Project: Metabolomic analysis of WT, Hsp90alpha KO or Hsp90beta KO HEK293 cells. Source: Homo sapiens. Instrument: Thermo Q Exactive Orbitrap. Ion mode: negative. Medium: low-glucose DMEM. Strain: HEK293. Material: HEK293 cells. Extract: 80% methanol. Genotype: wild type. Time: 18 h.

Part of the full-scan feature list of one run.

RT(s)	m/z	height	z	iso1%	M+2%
411	263.012	5.0e4	-	-	-
411	219.087	4.5e4	-	-	-
411	256.996	3.4e4	-	-	-
413	240.085	1.1e5	-	-	-
413	139.017	7.1e4	-	-	-
413	190.051	5.2e4	-	-	-
413	180.067	5.2e4	-	-	-
413	206.057	3.8e4	-	-	-
413	162.077	3.8e4	-	-	-
413	335.182	3.7e4	-	-	-
413	381.009	3.2e4	-	-	-
413	148.044	3.0e4	-	-	-
413	194.956	2.9e4	-	-	-
414	119.039	5.4e4	-	-	-
414	300.093	5.2e4	-	-	-
415	133.050	1.5e5	-	-	-
415	360.115	3.9e4	-	-	-
415	438.611	3.8e4	-	-	-
415	218.187	3.5e4	-	-	-
415	398.084	2.9e4	-	-	-
416	382.109	3.4e5	-	-	-
416	517.155	8.8e4	-	-	-
416	286.091	7.9e4	-	-	-
416	452.171	5.6e4	-	-	-
416	700.297	4.9e4	-	-	-
416	627.246	4.2e4	-	-	-
416	338.062	3.6e4	-	-	-
416	234.976	3.4e4	-	-	-
416	179.404	3.4e4	-	-	-
416	503.222	3.1e4	-	-	-
417	303.081	2.6e5	-	-	-
417	146.082	2.1e5	-	-	-
417	376.092	1.8e5	-	-	-
417	541.199	1.2e5	-	-	-
417	404.091	6.1e4	-	-	-
417	535.183	6.1e4	-	-	-
417	119.040	5.2e4	-	-	-
417	382.097	4.4e4	-	-	-
417	475.169	4.3e4	-	-	-
417	298.044	4.2e4	-	-	-
